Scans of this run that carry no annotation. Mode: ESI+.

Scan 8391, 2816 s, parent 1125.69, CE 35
1066.70 100
1067.66 99
1107.68 26
1106.66 21
1065.90 12
995.70 7
996.76 6
1039.63 4
1097.69 4
1038.62 3

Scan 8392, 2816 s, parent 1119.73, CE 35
1091.74 100
1075.57 86
962.66 63
1008.66 61
1092.60 54
833.66 46
1091.06 45
877.59 44
1009.56 38
976.95 38

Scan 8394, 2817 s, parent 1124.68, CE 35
1066.66 100
1065.71 91
1106.67 26
1105.71 22
994.60 6
995.62 6
1096.78 4
1038.63 4
1095.62 3

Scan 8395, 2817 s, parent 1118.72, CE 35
1091.74 100
637.69 42
654.73 39
1089.52 35
876.02 35
631.09 30
681.48 29
501.99 29
1074.84 29
1075.91 27

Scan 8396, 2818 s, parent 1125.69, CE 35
1066.59 100
1067.65 70
1106.68 25
1107.71 18
995.78 6
996.74 4
1096.64 4
1097.67 3

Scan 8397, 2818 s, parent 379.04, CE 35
310.95 100
310.05 37

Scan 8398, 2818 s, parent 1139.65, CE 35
1081.65 100
1121.65 38
1010.57 4

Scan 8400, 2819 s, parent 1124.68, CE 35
1066.63 100
1065.62 64
1106.69 26
1105.68 15
995.61 7
994.55 5
1096.74 4
1038.69 3

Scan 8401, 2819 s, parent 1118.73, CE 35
1091.74 100
1008.64 52
931.52 31
798.63 28
1075.84 24
796.80 24
721.68 21
1000.80 21
962.67 17
708.74 16

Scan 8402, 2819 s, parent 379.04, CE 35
310.99 100
309.97 31

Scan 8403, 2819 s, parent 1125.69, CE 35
1067.63 100
1066.65 65
1107.69 27
1106.65 16
1065.83 8
996.61 6
995.64 5
1097.67 4
1039.78 3

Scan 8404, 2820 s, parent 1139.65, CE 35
1081.55 100
1121.70 37

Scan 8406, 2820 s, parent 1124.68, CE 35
1065.68 100
1066.65 92
1106.65 24
1105.64 24
994.59 8
995.68 6
1095.65 4
1096.63 4
1038.74 4
863.49 3

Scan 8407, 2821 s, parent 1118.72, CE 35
1008.68 100
1091.64 92
948.73 51
930.65 46
1090.24 36
962.36 27
782.38 25
1075.48 25
749.79 24
591.42 21

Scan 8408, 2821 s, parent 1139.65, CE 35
1081.57 100
1121.63 37
1010.58 4

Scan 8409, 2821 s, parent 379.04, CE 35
310.99 100
309.99 29

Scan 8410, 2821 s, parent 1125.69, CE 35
1066.63 100
1067.66 65
1106.67 22
1107.70 18
995.53 9
996.72 4
1038.64 3

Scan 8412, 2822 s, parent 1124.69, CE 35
1066.63 100
1065.64 50
1106.68 20
1105.81 13
995.57 8
994.58 4
1038.65 4
1096.61 3

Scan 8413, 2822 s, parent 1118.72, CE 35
1091.61 100
1075.72 66
1008.43 42
877.63 40
962.95 32
876.11 32
736.51 28
976.47 27
910.35 24
1101.39 23

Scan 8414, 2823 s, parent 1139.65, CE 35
1081.54 100
1121.59 40
1010.61 4
1053.56 3
1111.63 3

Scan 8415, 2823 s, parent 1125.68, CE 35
1067.64 100
1066.70 95
1106.66 27
1107.66 27
1066.07 19
995.61 7
996.61 6
1096.66 4
1097.75 4
1038.57 4

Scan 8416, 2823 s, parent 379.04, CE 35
310.98 100
310.02 32

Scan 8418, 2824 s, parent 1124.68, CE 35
1066.66 100
1065.68 88
1106.65 25
1105.69 20
994.67 7
995.62 6
1038.68 4
1096.59 4
1095.62 3

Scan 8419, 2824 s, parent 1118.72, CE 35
1091.01 100
835.56 81
864.85 66
1080.96 58
536.29 58
990.70 55
971.48 54
828.48 50
638.68 47
1091.75 46

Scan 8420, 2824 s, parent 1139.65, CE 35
1081.58 100
1121.61 40
1010.69 4

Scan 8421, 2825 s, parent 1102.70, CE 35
665.30 100
666.28 47
647.33 33
1084.58 27
485.28 24
1083.61 23
486.32 16
648.39 12
892.44 11
1043.49 11

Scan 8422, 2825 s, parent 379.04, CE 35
310.96 100
309.91 32

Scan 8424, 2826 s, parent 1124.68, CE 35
1066.64 100
1065.61 61
1106.66 25
1105.61 15
995.59 7
994.64 5
1096.70 4

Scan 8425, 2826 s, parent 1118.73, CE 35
1091.82 100
985.47 58
762.31 26
1008.84 25
646.02 24
763.48 23
908.15 22
485.44 21
1031.50 20
1007.89 20

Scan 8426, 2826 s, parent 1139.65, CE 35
1081.61 100
1121.62 40
1010.53 5

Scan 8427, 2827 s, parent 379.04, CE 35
310.96 100
310.01 28

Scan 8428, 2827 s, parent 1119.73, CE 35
1091.61 100
1008.86 53
1092.63 46
1075.78 38
948.49 34
962.48 26
1061.71 22
722.08 20
491.24 20
753.23 18

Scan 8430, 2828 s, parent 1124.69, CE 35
1065.70 100
1066.63 96
1106.65 26
1105.62 20
994.63 9
995.70 7
1038.67 4
1096.63 4
1095.65 4
1037.59 3

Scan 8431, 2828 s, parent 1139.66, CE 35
1081.55 100
1121.60 40
1010.57 4
1053.59 3

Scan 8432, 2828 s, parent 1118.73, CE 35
1008.52 100
895.02 74
763.48 73
1101.69 71
1091.88 68
1075.73 62
509.15 48
1090.47 47
1100.74 46
990.24 44

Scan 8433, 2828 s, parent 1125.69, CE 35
1067.64 100
1066.68 94
1107.63 28
1106.63 20
1065.76 7
995.65 7
996.69 7
1039.57 4
1096.64 4
1097.65 3

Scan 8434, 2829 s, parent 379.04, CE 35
311.00 100
309.99 30

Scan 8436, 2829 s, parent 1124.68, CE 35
1066.64 100
1065.64 90
1106.67 24
1105.79 22
994.53 6
995.64 6
1038.66 4
1095.61 4
1037.61 3

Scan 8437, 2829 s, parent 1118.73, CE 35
1091.65 100
962.70 96
833.61 82
316.28 68
694.50 56
782.41 39
1075.67 35
738.75 32
490.87 31
1090.72 31

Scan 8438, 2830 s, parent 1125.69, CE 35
1066.62 100
1067.64 54
1106.64 21
1107.67 15
995.66 6
1038.58 4
1096.63 3
996.72 3

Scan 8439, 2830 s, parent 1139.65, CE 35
1081.55 100
1121.61 38
1010.58 4
1111.55 3

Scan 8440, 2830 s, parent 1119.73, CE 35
1008.78 100
1091.57 83
1092.45 48
1075.52 42
962.70 39
1101.75 36
910.76 29
1006.03 28
781.50 27
1073.71 22

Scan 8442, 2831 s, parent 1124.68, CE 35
1066.68 100
1065.69 96
1106.67 26
1105.67 20
995.69 8
994.63 7
1096.64 5
1038.76 4
1095.63 4

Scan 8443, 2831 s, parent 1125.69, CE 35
1066.70 100
1067.64 99
1107.67 27
1106.67 25
1066.08 19
995.53 10
996.63 7
1038.63 5
1096.64 5
1039.75 4

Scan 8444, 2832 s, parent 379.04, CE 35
310.99 100
310.02 30

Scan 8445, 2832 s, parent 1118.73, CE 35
1091.70 100
1089.51 51
1091.09 40
1049.54 34
962.74 31
862.36 29
781.16 28
763.27 28
1008.54 24
877.68 23

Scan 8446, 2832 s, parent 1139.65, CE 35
1081.58 100
1121.58 40
1010.65 4
1111.68 3

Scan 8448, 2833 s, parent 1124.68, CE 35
1066.63 100
1065.65 68
1106.64 27
1105.66 15
995.58 8
994.64 6
1096.75 4
1038.64 4

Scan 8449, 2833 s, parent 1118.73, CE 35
1091.70 100
736.39 38
962.61 32
1006.17 30
1074.57 29
662.43 24
1101.94 22
759.55 22
719.62 21
904.82 21

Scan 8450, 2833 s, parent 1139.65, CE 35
1081.60 100
1121.61 39
1010.57 3
1053.59 3

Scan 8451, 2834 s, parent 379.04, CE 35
310.93 100
309.96 35

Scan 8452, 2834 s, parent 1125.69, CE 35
1066.64 100
1067.66 80
1106.68 22
1107.72 22
995.62 7
996.73 5
1097.77 3
1038.76 3
1096.66 3

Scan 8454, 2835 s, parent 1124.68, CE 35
1065.67 100
1066.64 91
1105.68 23
1106.66 22
994.59 8
995.61 6
1038.65 4
1095.62 4
1096.69 3
1037.58 3

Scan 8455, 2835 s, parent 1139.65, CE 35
1081.53 100
1121.56 42
1010.55 4
1053.66 3
1111.63 3

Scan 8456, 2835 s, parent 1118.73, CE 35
1091.73 100
587.76 22
1008.41 20
879.56 18
676.43 16
780.71 15
962.56 11
915.59 10
623.36 10
1013.74 9

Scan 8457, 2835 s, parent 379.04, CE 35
311.07 100
310.02 34

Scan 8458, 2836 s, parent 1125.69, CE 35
1066.87 100
1067.72 68
1107.65 25
1106.67 24
1066.15 21
995.66 7
996.59 6
1096.66 4
1038.69 4
1097.73 3

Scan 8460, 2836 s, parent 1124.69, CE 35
1066.64 100
1065.65 61
1106.68 24
1105.80 17
995.66 6
994.61 5
1096.62 4
1038.72 3

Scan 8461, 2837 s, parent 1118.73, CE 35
962.62 100
1008.62 95
1091.79 80
849.54 64
722.63 60
1075.78 54
1032.78 42
923.59 34
1101.65 31
765.27 30

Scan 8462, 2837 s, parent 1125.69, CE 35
1066.64 100
1067.65 61
1106.65 23
1107.70 17
995.69 6
996.62 4
1038.67 3
1096.58 3

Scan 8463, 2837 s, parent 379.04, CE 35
310.96 100
310.06 38

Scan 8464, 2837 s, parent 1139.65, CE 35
1081.58 100
1121.66 39
1010.75 3

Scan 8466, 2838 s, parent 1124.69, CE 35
1066.65 100
1065.69 81
1106.69 26
1105.68 17
995.62 7
994.63 6
1038.73 4
1037.71 3
1095.79 3
1096.69 3

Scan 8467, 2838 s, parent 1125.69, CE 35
1066.61 100
1067.66 63
1106.66 21
1107.71 17
996.65 5
995.74 5
1096.63 3

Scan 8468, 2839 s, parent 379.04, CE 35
310.99 100
310.01 28

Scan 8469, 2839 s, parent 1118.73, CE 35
1091.66 100
1090.58 41
1082.42 37
862.89 27
749.22 25
895.62 20
962.67 19
1074.74 18
781.69 17
1059.74 14

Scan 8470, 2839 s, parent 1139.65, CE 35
1081.60 100
1121.62 40
1010.57 4

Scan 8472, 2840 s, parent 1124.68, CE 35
1065.69 100
1066.65 87
1105.63 23
1106.62 21
994.58 7
995.72 6
1037.63 4
1096.64 3
1038.75 3
1095.66 3

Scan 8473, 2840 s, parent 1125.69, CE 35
1067.70 100
1066.84 62
1107.67 29
1066.12 14
1106.61 14
996.66 8
995.65 5
1097.71 4
1039.64 4

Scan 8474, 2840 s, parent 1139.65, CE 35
1081.59 100
1121.61 36
1010.63 5
1111.63 4

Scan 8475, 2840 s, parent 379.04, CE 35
310.93 100
309.98 30

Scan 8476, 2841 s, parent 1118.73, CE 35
1091.55 100
745.54 39
1008.32 32
1094.19 28
702.19 28
862.47 25
718.71 21
835.76 21
1101.09 20
722.71 17

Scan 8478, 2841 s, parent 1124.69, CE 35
1066.64 100
1065.69 61
1106.74 25
1105.65 13
995.58 6
994.58 5
1038.75 4

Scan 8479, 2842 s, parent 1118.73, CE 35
1091.70 100
1090.78 41
766.58 40
948.85 39
910.19 38
602.70 38
763.38 36
962.35 36
762.30 32
877.55 27

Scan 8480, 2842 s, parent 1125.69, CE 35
1066.72 100
1067.67 86
1106.65 25
1107.80 20
1066.05 16
995.69 7
996.67 6
1038.75 4
1096.65 4
1039.73 3

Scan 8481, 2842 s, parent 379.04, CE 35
311.00 100
309.99 30

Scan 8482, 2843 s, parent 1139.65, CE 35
1081.59 100
1121.61 41
1010.69 4
1053.62 4
1111.58 3

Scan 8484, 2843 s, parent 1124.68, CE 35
1066.65 100
1065.64 97
1106.62 26
1105.64 21
995.66 7
994.58 7
1096.76 5
1037.70 4
1095.65 4
1038.69 4

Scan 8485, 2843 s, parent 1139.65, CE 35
1081.58 100
1121.62 40
1010.51 5

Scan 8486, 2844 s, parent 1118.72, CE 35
1091.64 100
1008.33 26
962.65 22
877.52 18
863.73 17
1008.96 16
840.98 13
910.38 12
654.55 11
956.84 10

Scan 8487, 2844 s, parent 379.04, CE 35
310.96 100
310.05 42

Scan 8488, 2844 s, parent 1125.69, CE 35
1066.70 100
1067.67 66
1106.68 26
1107.66 20
1065.93 11
995.62 9
996.67 4
1038.71 4
1096.63 4
1097.64 3

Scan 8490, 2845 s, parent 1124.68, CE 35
1066.61 100
1065.63 64
1106.68 21
1105.80 17
995.58 8
994.58 5
1096.64 4
1038.81 3

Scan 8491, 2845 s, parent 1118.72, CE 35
962.70 100
930.32 77
1091.72 76
606.21 64
1090.05 63
830.06 58
910.72 56
1091.10 54
679.68 52
1008.77 52

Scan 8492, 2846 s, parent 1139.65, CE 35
1081.64 100
1121.63 40
1010.68 4
1111.63 3

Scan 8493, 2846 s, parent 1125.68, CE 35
1066.60 100
1067.65 77
1106.68 24
1107.66 21
995.62 7
996.74 5
1039.66 4
1096.71 3
1038.69 3

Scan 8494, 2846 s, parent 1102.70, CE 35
665.24 100
666.37 100
1084.57 54
648.32 33
485.33 32
486.30 30
647.24 28
1044.46 27
607.36 14
892.50 13

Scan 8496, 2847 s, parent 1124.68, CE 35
1066.62 100
1065.65 75
1106.60 24
1105.66 16
995.60 6
994.58 6
1096.63 4
1038.68 4
1095.57 3

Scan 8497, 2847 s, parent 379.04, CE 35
311.04 100
309.99 29

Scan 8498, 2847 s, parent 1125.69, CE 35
1066.61 100
1067.65 59
1106.68 24
1107.72 16
995.64 6
996.65 4
1096.75 3

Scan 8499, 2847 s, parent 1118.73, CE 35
1008.80 100
1089.59 57
1090.69 53
366.10 41
1091.73 41
1075.75 37
588.62 36
764.53 35
652.44 32
763.47 32

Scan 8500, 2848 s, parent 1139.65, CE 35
1081.59 100
1121.61 40
1010.49 5

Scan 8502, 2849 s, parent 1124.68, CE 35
1066.63 100
1065.63 73
1106.67 27
1105.68 17
995.61 7
994.57 6
1038.71 5
1096.63 3

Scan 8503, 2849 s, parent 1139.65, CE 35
1081.59 100
1121.62 39
1010.70 3

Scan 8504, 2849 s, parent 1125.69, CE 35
1066.69 100
1067.64 94
1106.66 25
1107.71 25
1065.91 11
995.66 9
996.65 7
1096.67 5
1038.68 4
1039.71 4

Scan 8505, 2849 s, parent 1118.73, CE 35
1090.68 100
1008.57 94
1091.78 86
763.80 52
930.76 42
833.48 40
994.72 38
731.55 34
1005.66 32
906.75 31

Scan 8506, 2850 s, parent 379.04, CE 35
310.99 100
310.00 33

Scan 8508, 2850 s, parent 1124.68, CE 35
1066.65 100
1065.67 48
1106.68 23
1105.81 14
995.66 6
994.60 5
1038.64 4
1096.70 3

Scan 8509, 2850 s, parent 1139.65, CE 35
1081.57 100
1121.60 39
1010.56 5

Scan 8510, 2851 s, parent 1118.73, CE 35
877.70 100
896.66 42
1008.35 42
1091.51 37
989.91 36
1101.90 33
638.56 29
992.66 28
1089.82 27
753.74 27

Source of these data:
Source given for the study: Brassica oleracea var. capitata
Mass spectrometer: LTQ-FT (Thermo Fisher Scientific)
This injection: organism: Brassica oleracea var. capitata; tissue: leaf; cultivar: YR Seisyun; treatment: 6t compost
Study: Effect of compost for cabbage metabolites
Repository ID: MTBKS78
